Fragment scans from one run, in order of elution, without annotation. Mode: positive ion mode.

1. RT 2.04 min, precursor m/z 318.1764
70.0640 [28] 84.0809 [14] 112.0831 [7] 116.0722 [14]
120.0827 [18] 121.0901 [7] 123.9899 [10] 125.0734 [20]
129.1019 [12] 130.0680 [18] 147.1131 [17] 153.0982 [16]
158.0683 [8] 165.0721 [15] 173.1217 [22] 174.0769 [7]
181.1029 [19] 200.0865 [7] 204.0801 [7] 213.2127 [9]
226.1597 [9] 227.1204 [30] 244.1713 [34] 245.1716 [8]
255.1107 [19] 273.1324 [7] 300.1717 [100] 301.1724 [19]

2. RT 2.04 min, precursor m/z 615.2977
129.0989 [12] 150.0625 [10] 181.0957 [8] 183.1510 [8]
195.1087 [11] 201.1044 [8] 209.0933 [30] 212.1096 [9]
214.1276 [8] 227.1231 [7] 229.1584 [19] 230.1155 [25]
240.1069 [23] 241.0772 [18] 244.1335 [8] 247.1152 [100]
248.1215 [10] 249.1156 [7] 258.1068 [22] 339.2011 [14]
340.1957 [9] 341.1790 [14] 351.1638 [34] 368.1563 [12]
369.1738 [15] 386.1647 [15] 387.1723 [8] 466.2246 [10]

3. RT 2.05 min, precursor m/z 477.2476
70.0596 [5] 113.0772 [5] 120.0892 [5] 128.0755 [5]
150.0569 [14] 151.0636 [25] 152.0723 [8] 157.1002 [29]
158.1046 [5] 168.0684 [19] 169.1340 [7] 170.0653 [6]
185.0931 [13] 213.1290 [11] 214.0564 [23] 217.1189 [6]
226.1492 [5] 229.1575 [100] 230.1613 [15] 243.1299 [9]
247.1104 [5] 249.0962 [14] 263.0895 [5] 267.1388 [6]
269.1441 [5] 312.1885 [8] 358.1516 [5] 378.1182 [12]

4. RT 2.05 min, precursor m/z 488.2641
120.0827 [67] 147.0797 [17] 148.0668 [8] 155.0817 [8]
169.1257 [7] 172.0979 [12] 184.1502 [8] 195.1118 [8]
197.1238 [7] 217.0728 [6] 217.1368 [74] 227.1106 [8]
228.1136 [7] 243.1337 [7] 244.1308 [100] 245.1292 [49]
255.1006 [8] 261.1275 [8] 263.1134 [7] 277.0757 [8]
284.1626 [8] 290.1598 [7] 323.1645 [7] 341.1854 [88]
342.1853 [16] 343.1849 [11] 355.1543 [7] 461.1521 [7]

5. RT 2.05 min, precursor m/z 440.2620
70.0664 [17] 86.1006 [11] 110.0746 [9] 120.0822 [9]
167.0810 [27] 171.0822 [11] 184.1107 [35] 185.1115 [18]
195.0790 [13] 196.0599 [32] 197.1322 [11] 199.1286 [12]
200.1193 [12] 211.1460 [30] 212.1042 [100] 213.1028 [14]
229.1562 [56] 230.1144 [29] 234.0529 [10] 286.1565 [10]
300.1793 [10] 307.1806 [10] 310.1402 [19] 325.1853 [16]
326.2030 [12] 327.1661 [17] 328.1724 [13] 343.1920 [16]

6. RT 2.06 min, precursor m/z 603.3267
136.0774 [5] 147.0817 [13] 169.1300 [8] 197.1285 [9]
198.1345 [5] 233.1317 [5] 244.1320 [100] 245.1130 [6]
261.1317 [5] 360.1830 [7] 407.1873 [6] 504.2344 [4]

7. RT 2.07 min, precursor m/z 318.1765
84.0822 [9] 103.0573 [4] 120.0842 [14] 125.0733 [15]
130.0714 [9] 135.0912 [6] 147.1178 [10] 153.1023 [11]
154.1055 [5] 158.0664 [5] 160.0762 [12] 181.0992 [17]
217.1341 [10] 226.1622 [4] 227.1214 [35] 228.1215 [12]
244.1676 [16] 245.1408 [5] 254.1461 [5] 255.1122 [17]
283.1412 [6] 300.1711 [100] 301.1766 [16]

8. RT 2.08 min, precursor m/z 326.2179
70.0668 [12] 86.0983 [11] 116.0716 [21] 183.1531 [9]
185.1676 [5] 190.0355 [7] 213.1253 [100] 214.1283 [15]
215.1409 [9] 229.1555 [9]

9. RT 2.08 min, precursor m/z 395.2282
70.0681 [12] 110.0733 [77] 120.0850 [7] 155.0980 [54]
156.0977 [8] 181.0994 [12] 193.1113 [8] 207.1239 [9]
208.1137 [9] 209.0975 [9] 211.1490 [11] 217.1213 [54]
220.1118 [7] 221.1084 [10] 231.0921 [12] 235.1186 [16]
238.1315 [12] 248.1164 [18] 249.1022 [17] 266.1265 [100]
267.1225 [7] 268.1204 [9] 322.1746 [8] 327.1556 [10]
328.1447 [13] 339.2009 [9] 345.1683 [16] 363.1774 [22]

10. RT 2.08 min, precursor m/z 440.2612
84.0814 [6] 98.0574 [5] 167.0860 [18] 169.1341 [5]
171.0780 [13] 173.1112 [5] 181.0964 [9] 183.1557 [14]
184.1145 [15] 195.0765 [22] 196.0612 [17] 197.1313 [5]
211.1467 [23] 212.1058 [100] 213.0986 [28] 215.1433 [4]
227.1075 [5] 228.0983 [6] 229.1553 [27] 230.1180 [20]
300.1733 [5] 309.1527 [5] 310.1455 [14] 325.1943 [6]
327.1703 [36] 328.1707 [6] 396.0014 [4]

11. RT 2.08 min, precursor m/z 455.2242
70.0667 [11] 84.0541 [5] 164.0909 [4] 169.1379 [13]
195.0815 [7] 211.1460 [4] 213.0913 [10] 215.1423 [100]
216.1482 [8] 229.1143 [5] 241.0842 [6] 245.1144 [25]
281.1145 [5] 338.1809 [7] 339.1761 [5]

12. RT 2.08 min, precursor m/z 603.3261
130.0506 [4] 136.0775 [8] 147.0808 [12] 169.1382 [13]
197.1282 [22] 215.1376 [7] 227.1062 [13] 233.1372 [5]
244.1305 [100] 245.1390 [11] 246.1394 [7] 261.1336 [7]
360.1946 [14] 407.1902 [6] 408.1958 [6]

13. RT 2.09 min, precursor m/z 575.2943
120.0827 [22] 195.1095 [12] 198.1258 [10] 199.0691 [11]
212.1067 [10] 215.1343 [17] 216.1055 [10] 217.1317 [41]
218.1359 [16] 226.1230 [38] 229.1581 [8] 230.1090 [10]
234.1104 [28] 244.1317 [8] 245.1289 [34] 249.0895 [9]
286.1674 [9] 313.1600 [11] 314.1396 [19] 323.1761 [30]
324.1622 [11] 331.1676 [47] 332.1613 [20] 398.4914 [9]
428.2133 [100] 429.2214 [11] 493.1710 [10] 575.2988 [10]

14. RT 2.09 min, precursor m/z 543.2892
120.0822 [14] 128.0756 [10] 129.1092 [13] 130.0524 [9]
156.0943 [11] 181.1008 [16] 200.0754 [12] 213.1151 [19]
215.1412 [100] 216.1479 [31] 226.1219 [10] 229.1243 [10]
241.1191 [11] 244.1592 [13] 245.0995 [14] 254.1376 [12]
259.0995 [17] 271.1032 [10] 286.1624 [12] 314.1647 [10]
328.1652 [14] 329.1850 [10] 358.1806 [11] 373.1801 [19]
374.1824 [12] 391.2386 [15] 392.1761 [18] 444.2417 [10]

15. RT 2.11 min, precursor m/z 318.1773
70.0674 [12] 84.0839 [25] 98.0637 [6] 101.1103 [5]
102.0934 [7] 120.0839 [18] 125.0723 [23] 129.1098 [12]
135.0950 [9] 147.1108 [10] 148.1185 [5] 153.1084 [31]
158.0804 [6] 181.0979 [13] 182.0961 [6] 199.1221 [8]
200.0773 [7] 203.1177 [10] 217.1375 [14] 226.1472 [5]
227.1201 [47] 228.1248 [8] 244.1682 [40] 254.1278 [8]
255.1156 [40] 300.1718 [100] 301.1737 [28] 302.1798 [6]

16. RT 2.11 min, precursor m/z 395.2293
70.0672 [16] 110.0732 [76] 111.0703 [7] 112.0427 [6]
120.0831 [9] 155.0954 [69] 156.0999 [8] 168.0969 [7]
183.1537 [15] 195.1140 [7] 213.1236 [6] 217.1198 [39]
221.1081 [9] 238.1251 [7] 245.1191 [20] 248.1180 [9]
249.1006 [60] 266.1283 [100] 267.1273 [15] 300.1487 [8]
314.1811 [8] 322.1799 [14] 328.1404 [9] 334.1885 [7]
335.1819 [7] 339.2034 [6] 345.1693 [12] 346.1512 [11]

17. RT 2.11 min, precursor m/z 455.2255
70.0684 [5] 86.0948 [4] 101.9452 [5] 167.0808 [5]
181.0940 [9] 195.0821 [5] 196.0747 [6] 209.0962 [7]
211.1470 [15] 213.0919 [4] 215.1428 [100] 216.1438 [12]
241.0840 [5] 245.1236 [11] 246.1108 [4] 281.1187 [4]

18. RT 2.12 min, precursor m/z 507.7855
70.0643 [11] 110.0713 [16] 155.0928 [18] 181.1010 [21]
191.0955 [9] 195.1227 [9] 209.0973 [8] 213.1185 [13]
217.1199 [100] 218.1217 [10] 235.1226 [10] 237.1201 [13]
246.1229 [18] 248.1147 [9] 266.1265 [31] 286.1482 [17]
314.1754 [62] 327.1596 [8] 328.1827 [19] 345.1678 [14]
346.1583 [17] 363.1798 [33] 364.1840 [9] 446.2221 [9]
448.2535 [9] 473.2319 [11] 474.2121 [35] 491.2405 [14]

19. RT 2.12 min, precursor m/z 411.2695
72.0835 [8] 116.0739 [10] 147.1145 [6] 153.1038 [8]
171.1504 [10] 183.1112 [5] 188.0844 [6] 197.1255 [9]
199.1479 [9] 201.1227 [4] 213.1266 [100] 214.1267 [24]
245.1319 [5] 251.1361 [5] 287.1712 [5] 334.1417 [4]

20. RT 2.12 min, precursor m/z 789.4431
110.0728 [21] 126.0567 [5] 155.0953 [23] 162.1048 [4]
215.1371 [12] 217.1211 [25] 226.1241 [5] 238.1328 [5]
244.1281 [8] 245.1418 [4] 249.1060 [15] 266.1274 [45]
267.1294 [13] 308.1988 [9] 314.1735 [100] 315.1739 [12]
328.1495 [5] 339.1986 [5] 413.2173 [5] 447.2429 [4]
449.2806 [5] 476.2596 [37] 477.2632 [23] 478.2577 [6]
524.3095 [34] 525.3221 [10] 634.3470 [6] 652.3651 [11]

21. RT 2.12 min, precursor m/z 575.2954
70.0670 [16] 115.0907 [11] 120.0834 [36] 185.0938 [27]
200.0845 [11] 213.0884 [10] 215.1444 [23] 216.1402 [23]
217.1328 [73] 226.1208 [35] 227.1265 [9] 229.1507 [10]
230.1198 [19] 231.1209 [18] 234.1104 [15] 244.1301 [16]
245.1348 [45] 246.1342 [16] 312.1940 [10] 330.1736 [11]
331.1641 [66] 332.1599 [10] 350.1394 [13] 428.2171 [100]
429.2191 [31] 503.7300 [8] 555.4340 [9] 555.9749 [9]

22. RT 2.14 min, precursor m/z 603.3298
147.0793 [9] 169.1366 [10] 197.1310 [14] 233.1323 [5]
244.1336 [100] 245.1346 [8] 261.1265 [6] 360.1932 [4]
407.1948 [7]

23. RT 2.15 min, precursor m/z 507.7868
110.0756 [25] 155.0924 [11] 181.0988 [9] 191.0853 [17]
208.1114 [7] 209.0970 [9] 217.1222 [100] 218.1251 [12]
235.1208 [19] 237.1190 [15] 244.1279 [7] 249.1036 [13]
266.1299 [29] 314.1756 [61] 315.1738 [8] 318.1648 [8]
328.1736 [6] 328.6891 [7] 345.1693 [14] 346.1588 [17]
363.1810 [28] 364.1848 [8] 446.2156 [10] 473.2267 [15]
474.2136 [28] 475.2198 [7] 476.2689 [8] 491.2371 [10]

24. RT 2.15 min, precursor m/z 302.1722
70.0672 [48] 71.0716 [22] 72.0795 [33] 84.0438 [48]
91.0587 [9] 101.0783 [14] 107.0531 [17] 109.0806 [11]
119.0508 [14] 130.0578 [21] 136.0784 [48] 137.0832 [15]
147.0845 [49] 148.0824 [17] 152.0912 [15] 169.1373 [100]
170.1352 [8] 188.1069 [14] 196.1415 [12] 197.1305 [87]
198.1374 [20] 200.1928 [9] 227.1027 [22] 233.1295 [44]
234.1303 [23] 236.1385 [9] 244.1337 [40] 261.1227 [34]

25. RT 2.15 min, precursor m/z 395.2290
70.0650 [19] 110.0752 [100] 120.0810 [11] 155.0958 [44]
175.0961 [8] 176.0814 [8] 203.0981 [7] 207.1263 [9]
209.0950 [8] 217.1225 [57] 220.1179 [10] 221.1053 [21]
227.1276 [7] 235.1215 [9] 248.1204 [8] 249.1078 [19]
266.1287 [86] 267.1278 [28] 268.3294 [7] 302.1609 [14]
311.2086 [7] 314.1694 [7] 322.1752 [7] 328.1425 [11]
339.1996 [8] 345.1654 [10] 363.1951 [10] 365.2677 [7]

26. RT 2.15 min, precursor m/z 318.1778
84.0806 [8] 103.1005 [7] 115.0378 [6] 117.0702 [7]
118.0723 [7] 120.0823 [22] 125.0700 [6] 147.1145 [21]
153.1019 [18] 161.1163 [7] 170.1221 [7] 173.1153 [8]
181.0970 [10] 183.0967 [9] 188.1157 [8] 197.1025 [9]
212.0511 [8] 217.1384 [15] 227.1214 [38] 235.1564 [7]
236.1544 [10] 244.1693 [18] 255.1160 [25] 259.1482 [7]
260.0691 [6] 300.1722 [100] 301.1755 [17] 307.0990 [9]

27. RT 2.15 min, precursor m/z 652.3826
181.1010 [7] 208.1122 [11] 209.0972 [7] 213.1253 [5]
217.1214 [27] 218.1289 [4] 226.1230 [7] 276.1768 [7]
314.1750 [100] 315.1755 [13] 321.1960 [9] 322.1845 [10]
339.2061 [20] 340.2122 [5] 634.3609 [11]

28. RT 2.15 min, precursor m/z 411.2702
70.0664 [9] 86.0948 [4] 116.0727 [14] 171.1499 [12]
213.1261 [100] 214.1277 [11]

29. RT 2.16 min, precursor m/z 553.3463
70.0650 [6] 147.0785 [15] 183.1519 [11] 211.1467 [18]
212.1092 [11] 227.1061 [4] 229.1594 [4] 244.1324 [100]
245.1367 [13] 310.2156 [5] 327.1686 [9]

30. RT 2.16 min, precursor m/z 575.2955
98.0658 [13] 120.0847 [23] 129.1093 [8] 197.1293 [6]
199.0803 [7] 211.1425 [13] 213.1292 [9] 217.1378 [61]
218.1333 [9] 226.1181 [40] 227.1051 [7] 228.1304 [6]
230.1220 [9] 231.1003 [10] 234.1174 [10] 244.1335 [27]
245.1347 [41] 246.1313 [9] 278.0742 [6] 287.1388 [6]
316.1519 [6] 321.1285 [8] 331.1646 [69] 332.1635 [11]
428.2114 [100] 429.2201 [17] 430.2090 [10] 482.5424 [6]

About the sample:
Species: Pseudomonas aeruginosa
Instrument: microTOF LC
Extract: ethyl acetate/methanol
Strain: PA14
Genotype: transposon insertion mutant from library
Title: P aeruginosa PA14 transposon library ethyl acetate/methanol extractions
